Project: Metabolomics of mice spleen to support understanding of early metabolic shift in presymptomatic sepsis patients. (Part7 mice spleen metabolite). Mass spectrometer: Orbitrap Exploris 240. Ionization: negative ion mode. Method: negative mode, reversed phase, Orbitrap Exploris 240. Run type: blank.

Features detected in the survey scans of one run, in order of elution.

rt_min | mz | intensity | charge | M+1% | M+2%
14.03 | 217.872 | 3.1e4 | - | - | -
14.03 | 86.947 | 2.7e4 | - | - | -
14.03 | 208.977 | 2.6e4 | - | - | -
14.03 | 161.884 | 2.5e4 | - | - | -
14.03 | 130.940 | 2.5e4 | - | - | -
14.04 | 292.883 | 3.1e4 | - | - | -
14.04 | 217.859 | 2.9e4 | - | - | -
14.05 | 250.900 | 2.9e4 | - | - | -
14.05 | 130.984 | 2.8e4 | - | - | -
14.07 | 187.889 | 3.6e4 | - | - | -
14.07 | 582.881 | 3.4e4 | - | - | -
14.07 | 343.893 | 3.0e4 | - | - | -
14.08 | 766.694 | 3.1e4 | - | - | -
14.08 | 209.928 | 2.4e4 | - | - | -
14.09 | 270.971 | 5.0e4 | - | - | -
14.09 | 114.949 | 4.2e4 | - | - | -
14.09 | 276.896 | 3.7e4 | - | - | -
14.09 | 257.906 | 2.7e4 | - | - | -
14.09 | 488.778 | 2.7e4 | - | - | -
14.09 | 156.895 | 2.5e4 | - | - | -
14.09 | 520.910 | 2.5e4 | - | - | -
14.10 | 550.799 | 4.4e4 | - | - | -
14.10 | 748.725 | 3.7e4 | - | - | -
14.10 | 403.849 | 3.3e4 | - | - | -
14.10 | 214.880 | 2.9e4 | - | - | -
14.10 | 192.890 | 2.6e4 | - | - | -
14.10 | 482.811 | 2.3e4 | - | - | -
14.10 | 402.852 | 2.3e4 | - | - | -
14.10 | 126.905 | 2.3e4 | - | - | -
14.11 | 312.836 | 7.6e4 | - | - | -
14.11 | 225.799 | 4.7e4 | - | - | -
14.11 | 124.891 | 4.2e4 | - | - | -
14.11 | 222.841 | 3.8e4 | - | - | -
14.11 | 135.895 | 3.0e4 | - | - | -
14.11 | 481.793 | 2.8e4 | - | - | -
14.11 | 191.937 | 2.8e4 | - | - | -
14.11 | 340.203 | 2.4e4 | - | - | -
14.12 | 349.867 | 5.7e4 | - | - | -
14.12 | 579.814 | 3.6e4 | - | - | -
14.12 | 372.900 | 3.6e4 | - | - | -
14.12 | 248.922 | 3.6e4 | - | - | -
14.12 | 367.877 | 3.5e4 | - | - | -
14.12 | 178.904 | 3.3e4 | - | - | -
14.12 | 532.810 | 3.3e4 | - | - | -
14.12 | 235.827 | 2.8e4 | - | - | -
14.13 | 544.819 | 3.9e4 | - | - | -
14.13 | 778.711 | 3.4e4 | - | - | -
14.14 | 793.691 | 6.0e4 | - | - | -
14.14 | 602.765 | 3.3e4 | - | - | -
14.14 | 193.997 | 3.0e4 | - | - | -
14.14 | 657.717 | 3.0e4 | - | - | -
14.14 | 174.952 | 2.9e4 | - | - | -
14.15 | 233.890 | 5.1e4 | - | - | -
14.15 | 538.801 | 3.9e4 | - | - | -
14.15 | 539.825 | 3.4e4 | - | - | -
14.15 | 136.872 | 3.3e4 | - | - | -
14.15 | 324.908 | 3.2e4 | - | - | -
14.15 | 178.961 | 2.7e4 | - | - | -
14.16 | 667.704 | 2.8e4 | - | - | -
14.18 | 101.981 | 4.0e4 | - | - | -
14.18 | 679.705 | 3.9e4 | - | - | -
14.18 | 199.887 | 3.9e4 | - | - | -
14.18 | 517.779 | 3.4e4 | - | - | -
14.18 | 678.797 | 2.8e4 | - | - | -
14.19 | 728.810 | 2.5e4 | - | - | -
14.20 | 102.934 | 6.8e4 | - | - | -
14.20 | 690.749 | 3.9e4 | - | - | -
14.20 | 206.979 | 2.8e4 | - | - | -
14.21 | 157.863 | 3.7e4 | - | - | -
14.21 | 218.868 | 3.0e4 | - | - | -
14.21 | 369.877 | 3.0e4 | - | - | -
14.21 | 644.850 | 3.0e4 | - | - | -
14.21 | 328.891 | 2.8e4 | - | - | -
14.22 | 256.921 | 3.4e4 | - | - | -
14.23 | 292.883 | 3.5e4 | - | - | -
14.23 | 450.842 | 3.1e4 | - | - | -
14.24 | 284.878 | 3.9e4 | - | - | -
14.24 | 216.870 | 3.8e4 | - | - | -
14.24 | 463.890 | 3.6e4 | - | - | -
14.24 | 195.855 | 3.0e4 | - | - | -
14.24 | 306.859 | 2.5e4 | - | - | -
14.25 | 83.931 | 5.5e4 | - | - | -
14.25 | 561.865 | 4.0e4 | - | - | -
14.25 | 199.894 | 3.6e4 | - | - | -
14.25 | 500.784 | 3.6e4 | - | - | -
14.25 | 488.779 | 3.3e4 | - | - | -
14.25 | 211.925 | 2.6e4 | - | - | -
14.26 | 390.873 | 4.6e4 | - | - | -
14.26 | 126.874 | 4.5e4 | - | - | -
14.26 | 611.717 | 3.8e4 | - | - | -
14.26 | 141.936 | 3.5e4 | - | - | -
14.26 | 156.895 | 3.4e4 | - | - | -
14.26 | 228.897 | 2.7e4 | - | - | -
14.26 | 350.858 | 2.7e4 | - | - | -
14.26 | 860.678 | 2.7e4 | - | - | -
14.26 | 209.928 | 2.6e4 | - | - | -
14.27 | 132.923 | 4.5e4 | - | - | -
14.27 | 136.892 | 4.2e4 | - | - | -
14.27 | 165.894 | 4.1e4 | - | - | -
14.27 | 266.896 | 4.1e4 | - | - | -
14.27 | 285.853 | 3.1e4 | - | - | -
14.27 | 186.934 | 3.0e4 | - | - | -
14.27 | 337.876 | 2.9e4 | - | - | -
14.27 | 246.908 | 2.9e4 | - | - | -
14.27 | 290.890 | 2.7e4 | - | - | -
14.28 | 597.791 | 3.7e4 | - | - | -
14.28 | 181.907 | 3.4e4 | - | - | -
14.28 | 130.939 | 2.9e4 | - | - | -
14.28 | 189.940 | 2.9e4 | - | - | -
14.30 | 518.831 | 4.2e4 | - | - | -
14.30 | 173.876 | 3.9e4 | - | - | -
14.30 | 474.781 | 3.4e4 | - | - | -
14.30 | 147.942 | 3.3e4 | - | - | -
14.30 | 617.768 | 2.9e4 | - | - | -
14.30 | 583.810 | 2.8e4 | - | - | -
14.30 | 488.808 | 2.7e4 | - | - | -
14.30 | 433.872 | 2.6e4 | - | - | -
14.31 | 172.894 | 4.1e4 | - | - | -
14.31 | 202.929 | 3.9e4 | - | - | -
14.31 | 327.906 | 3.7e4 | - | - | -
14.31 | 328.891 | 3.4e4 | - | - | -
14.31 | 481.793 | 3.2e4 | - | - | -
14.32 | 437.814 | 4.7e4 | - | - | -
14.32 | 407.879 | 3.4e4 | - | - | -
14.32 | 378.845 | 3.2e4 | - | - | -
14.32 | 482.811 | 3.0e4 | - | - | -
14.32 | 404.955 | 3.0e4 | - | - | -
14.32 | 214.880 | 2.6e4 | - | - | -
14.33 | 541.824 | 3.6e4 | - | - | -
14.33 | 451.808 | 3.6e4 | - | - | -
14.33 | 355.849 | 3.5e4 | - | - | -
14.33 | 191.843 | 3.2e4 | - | - | -
14.33 | 722.793 | 2.8e4 | - | - | -
14.33 | 535.807 | 2.8e4 | - | - | -
14.33 | 186.114 | 2.5e4 | - | - | -
14.34 | 175.962 | 4.7e4 | - | - | -
14.34 | 124.891 | 3.8e4 | - | - | -
14.34 | 178.904 | 3.6e4 | - | - | -
14.34 | 644.850 | 3.5e4 | - | - | -
14.35 | 251.938 | 3.7e4 | - | - | -
14.35 | 100.905 | 3.6e4 | - | - | -
14.35 | 309.174 | 3.1e4 | - | - | -
14.35 | 187.947 | 2.6e4 | - | - | -
14.36 | 308.864 | 5.4e4 | - | - | -
14.36 | 463.890 | 4.7e4 | - | - | -
14.36 | 191.946 | 3.5e4 | - | - | -
14.36 | 539.826 | 3.3e4 | - | - | -
14.36 | 594.838 | 2.9e4 | - | - | -
14.36 | 100.953 | 2.7e4 | - | - | -
14.37 | 575.125 | 5.3e4 | - | - | -
14.37 | 418.847 | 3.7e4 | - | - | -
14.37 | 468.816 | 3.7e4 | - | - | -
14.37 | 544.819 | 3.5e4 | - | - | -
14.37 | 157.881 | 3.3e4 | - | - | -
14.37 | 527.808 | 3.1e4 | - | - | -
14.38 | 538.187 | 3.4e4 | - | - | -
14.38 | 342.825 | 2.9e4 | - | - | -
14.39 | 288.937 | 5.1e4 | - | - | -
14.39 | 187.098 | 4.1e4 | - | - | -
14.39 | 262.858 | 3.7e4 | - | - | -
14.39 | 701.154 | 3.1e4 | - | - | -
14.40 | 473.191 | 7.5e4 | - | - | -
14.40 | 440.156 | 6.4e4 | - | - | -
14.40 | 155.897 | 3.5e4 | - | - | -
14.40 | 591.120 | 3.4e4 | - | - | -
14.42 | 633.167 | 7.2e4 | - | - | -
14.42 | 712.459 | 5.3e4 | - | - | -
14.42 | 501.155 | 4.1e4 | - | - | -
14.42 | 325.906 | 4.0e4 | - | - | -
14.42 | 216.870 | 3.7e4 | - | - | -
14.42 | 206.855 | 2.5e4 | - | - | -
14.43 | 470.198 | 8.5e4 | - | - | -
14.43 | 446.103 | 7.3e4 | - | - | -
14.43 | 444.106 | 7.2e4 | - | - | -
14.43 | 410.198 | 5.4e4 | - | - | -
14.43 | 201.867 | 5.1e4 | - | - | -
14.43 | 126.874 | 4.5e4 | - | - | -
14.43 | 131.944 | 4.3e4 | - | - | -
14.43 | 330.899 | 4.3e4 | - | - | -
14.43 | 165.894 | 3.9e4 | - | - | -
14.43 | 195.855 | 3.3e4 | - | - | -
14.43 | 306.925 | 3.1e4 | - | - | -
14.43 | 236.920 | 3.1e4 | - | - | -
14.43 | 178.949 | 3.0e4 | - | - | -
14.43 | 148.939 | 2.9e4 | - | - | -
14.44 | 503.156 | 4.5e4 | - | - | -
14.44 | 419.240 | 4.3e4 | - | - | -
14.45 | 487.170 | 7.6e4 | - | - | -
14.45 | 445.239 | 6.2e4 | - | - | -
14.45 | 136.892 | 4.0e4 | - | - | -
14.45 | 565.096 | 3.8e4 | - | - | -
14.45 | 500.156 | 3.1e4 | - | - | -
14.46 | 461.216 | 4.6e4 | - | - | -
14.46 | 471.200 | 3.8e4 | - | - | -
14.46 | 343.893 | 3.3e4 | - | - | -
14.46 | 535.807 | 3.0e4 | - | - | -
14.47 | 462.878 | 7.6e4 | - | - | -
14.47 | 191.946 | 3.6e4 | - | - | -
14.47 | 189.940 | 3.1e4 | - | - | -
14.48 | 136.872 | 4.4e4 | - | - | -
14.48 | 206.979 | 2.9e4 | - | - | -
14.48 | 214.926 | 2.4e4 | - | - | -
14.48 | 84.991 | 2.2e4 | - | - | -
14.49 | 678.797 | 4.7e4 | - | - | -
14.49 | 452.923 | 4.1e4 | - | - | -
14.49 | 518.832 | 3.7e4 | - | - | -
14.49 | 483.792 | 3.5e4 | - | - | -
14.49 | 394.817 | 3.0e4 | - | - | -
14.49 | 422.230 | 2.9e4 | - | - | -
14.49 | 159.947 | 2.4e4 | - | - | -
14.50 | 404.955 | 3.6e4 | - | - | -
14.50 | 203.074 | 3.3e4 | - | - | -
14.50 | 446.833 | 3.2e4 | - | - | -
14.50 | 235.827 | 3.2e4 | - | - | -
14.50 | 403.850 | 3.2e4 | - | - | -
14.50 | 482.810 | 3.1e4 | - | - | -
14.51 | 339.807 | 4.5e4 | - | - | -
14.51 | 204.018 | 3.5e4 | - | - | -
14.51 | 384.874 | 3.1e4 | - | - | -
14.51 | 388.890 | 2.6e4 | - | - | -
14.51 | 130.984 | 2.6e4 | - | - | -
14.53 | 102.934 | 8.3e4 | - | - | -
14.53 | 507.876 | 4.1e4 | - | - | -
14.53 | 557.871 | 3.4e4 | - | - | -
14.53 | 306.908 | 3.2e4 | - | - | -
14.53 | 292.883 | 2.9e4 | - | - | -
14.53 | 204.897 | 2.8e4 | - | - | -
14.53 | 318.891 | 2.7e4 | - | - | -
14.54 | 223.951 | 4.8e4 | - | - | -
14.54 | 184.890 | 3.7e4 | - | - | -
14.54 | 181.907 | 3.2e4 | - | - | -
14.54 | 320.833 | 3.0e4 | - | - | -
14.55 | 417.849 | 4.5e4 | - | - | -
14.55 | 202.929 | 3.4e4 | - | - | -
14.55 | 231.871 | 3.3e4 | - | - | -
14.56 | 556.720 | 4.2e4 | - | - | -
14.56 | 224.909 | 4.1e4 | - | - | -
14.56 | 344.864 | 2.7e4 | - | - | -
14.56 | 722.795 | 2.6e4 | - | - | -
14.57 | 208.977 | 3.3e4 | - | - | -
14.59 | 241.914 | 7.3e4 | - | - | -
14.59 | 212.921 | 4.9e4 | - | - | -
14.59 | 397.139 | 4.0e4 | - | - | -
14.59 | 199.851 | 3.8e4 | - | - | -
14.59 | 259.872 | 3.6e4 | - | - | -
14.59 | 579.813 | 2.9e4 | - | - | -
14.60 | 147.947 | 5.0e4 | - | - | -
14.60 | 201.866 | 3.2e4 | - | - | -
14.60 | 86.947 | 3.1e4 | - | - | -
14.60 | 173.876 | 3.0e4 | - | - | -
14.61 | 407.879 | 3.1e4 | - | - | -
14.61 | 222.841 | 2.8e4 | - | - | -
14.63 | 611.718 | 3.8e4 | - | - | -
14.63 | 178.904 | 3.6e4 | - | - | -
14.63 | 451.808 | 3.1e4 | - | - | -
14.63 | 285.853 | 3.0e4 | - | - | -
14.63 | 481.793 | 2.7e4 | - | - | -
14.63 | 187.098 | 2.7e4 | - | - | -
14.64 | 266.896 | 4.3e4 | - | - | -
14.64 | 538.801 | 3.8e4 | - | - | -
14.64 | 519.778 | 3.7e4 | - | - | -
14.64 | 325.906 | 3.6e4 | - | - | -
14.64 | 251.938 | 3.3e4 | - | - | -
14.64 | 790.694 | 3.3e4 | - | - | -
14.64 | 262.858 | 2.8e4 | - | - | -
14.64 | 228.897 | 2.5e4 | - | - | -
14.65 | 218.952 | 4.3e4 | - | - | -
14.65 | 474.781 | 3.9e4 | - | - | -
14.65 | 101.981 | 3.9e4 | - | - | -
14.65 | 251.915 | 3.4e4 | - | - | -
14.65 | 466.796 | 3.1e4 | - | - | -
14.65 | 246.908 | 2.5e4 | - | - | -
14.66 | 123.911 | 3.8e4 | - | - | -
14.66 | 191.842 | 3.3e4 | - | - | -
14.67 | 102.933 | 6.9e4 | - | - | -
14.67 | 304.915 | 5.0e4 | - | - | -
14.67 | 209.919 | 4.6e4 | - | - | -
14.67 | 363.883 | 3.8e4 | - | - | -
14.67 | 450.842 | 3.1e4 | - | - | -
14.67 | 722.793 | 2.6e4 | - | - | -
14.67 | 299.824 | 2.5e4 | - | - | -
14.67 | 189.940 | 2.3e4 | - | - | -
14.68 | 308.864 | 4.2e4 | - | - | -
14.68 | 507.876 | 3.8e4 | - | - | -
14.68 | 394.818 | 3.3e4 | - | - | -
14.68 | 860.679 | 2.8e4 | - | - | -
14.69 | 318.798 | 3.7e4 | - | - | -
14.69 | 186.934 | 3.6e4 | - | - | -
14.69 | 778.711 | 3.0e4 | - | - | -
14.69 | 159.008 | 2.8e4 | - | - | -
14.69 | 526.809 | 2.2e4 | - | - | -
14.70 | 793.690 | 3.3e4 | - | - | -
14.70 | 256.921 | 3.2e4 | - | - | -
14.70 | 498.850 | 2.9e4 | - | - | -
14.70 | 483.792 | 2.3e4 | - | - | -
14.71 | 672.780 | 4.1e4 | - | - | -
14.71 | 541.824 | 3.7e4 | - | - | -
14.71 | 414.851 | 3.5e4 | - | - | -
14.71 | 159.878 | 3.3e4 | - | - | -
14.71 | 214.880 | 3.3e4 | - | - | -
14.71 | 764.695 | 3.0e4 | - | - | -
14.71 | 306.908 | 2.6e4 | - | - | -
14.72 | 136.906 | 3.9e4 | - | - | -
14.72 | 328.891 | 3.5e4 | - | - | -
14.72 | 211.925 | 2.8e4 | - | - | -
14.73 | 147.939 | 3.2e4 | - | - | -
14.73 | 350.858 | 2.8e4 | - | - | -
14.75 | 181.977 | 3.8e4 | - | - | -
14.75 | 426.103 | 3.4e4 | - | - | -
14.75 | 261.881 | 3.2e4 | - | - | -
14.75 | 318.891 | 2.9e4 | - | - | -
14.75 | 437.814 | 2.7e4 | - | - | -
14.75 | 494.815 | 2.7e4 | - | - | -
14.75 | 608.735 | 2.7e4 | - | - | -
14.75 | 398.887 | 2.5e4 | - | - | -
14.76 | 114.949 | 4.1e4 | - | - | -
14.76 | 550.799 | 3.5e4 | - | - | -
14.76 | 238.859 | 3.5e4 | - | - | -
14.76 | 147.935 | 3.3e4 | - | - | -
14.76 | 562.778 | 2.6e4 | - | - | -
14.77 | 83.931 | 6.1e4 | - | - | -
14.77 | 136.892 | 3.7e4 | - | - | -
14.77 | 157.863 | 2.9e4 | - | - | -
14.77 | 157.881 | 2.8e4 | - | - | -
14.77 | 141.936 | 2.8e4 | - | - | -
14.77 | 143.914 | 2.8e4 | - | - | -
14.78 | 641.777 | 3.7e4 | - | - | -
14.78 | 259.872 | 3.5e4 | - | - | -
14.78 | 244.884 | 3.3e4 | - | - | -
14.79 | 616.769 | 3.9e4 | - | - | -
14.79 | 321.872 | 3.3e4 | - | - | -
14.79 | 256.867 | 3.2e4 | - | - | -
14.79 | 320.834 | 3.0e4 | - | - | -
14.79 | 260.902 | 2.7e4 | - | - | -
14.80 | 527.808 | 3.8e4 | - | - | -
14.80 | 172.830 | 3.7e4 | - | - | -
14.81 | 204.018 | 4.0e4 | - | - | -
14.81 | 191.843 | 3.3e4 | - | - | -
14.81 | 404.954 | 3.2e4 | - | - | -
14.81 | 591.761 | 2.7e4 | - | - | -
14.82 | 748.724 | 4.1e4 | - | - | -
14.82 | 319.890 | 4.0e4 | - | - | -
14.82 | 553.876 | 3.7e4 | - | - | -
14.82 | 204.974 | 3.3e4 | - | - | -
14.82 | 210.916 | 2.7e4 | - | - | -
14.82 | 483.792 | 2.5e4 | - | - | -
14.83 | 188.888 | 4.6e4 | - | - | -
14.83 | 250.884 | 4.1e4 | - | - | -
14.83 | 488.778 | 3.8e4 | - | - | -
14.83 | 209.928 | 2.7e4 | - | - | -
14.83 | 388.890 | 2.3e4 | - | - | -
14.83 | 147.935 | 2.2e4 | - | - | -
14.87 | 208.977 | 3.5e4 | - | - | -
14.87 | 594.837 | 2.9e4 | - | - | -
14.87 | 481.793 | 2.9e4 | - | - | -
14.87 | 178.961 | 2.6e4 | - | - | -
14.88 | 321.889 | 3.7e4 | - | - | -
14.88 | 480.792 | 2.4e4 | - | - | -
14.88 | 565.837 | 2.2e4 | - | - | -
14.89 | 474.781 | 4.2e4 | - | - | -
14.89 | 612.748 | 3.8e4 | - | - | -
14.89 | 644.850 | 2.8e4 | - | - | -
14.89 | 651.731 | 2.6e4 | - | - | -
14.90 | 754.077 | 3.3e4 | - | - | -
14.92 | 348.839 | 3.0e4 | - | - | -
14.92 | 177.952 | 2.9e4 | - | - | -
14.93 | 507.800 | 2.9e4 | - | - | -
14.93 | 230.905 | 2.4e4 | - | - | -
14.95 | 347.841 | 2.4e4 | - | - | -
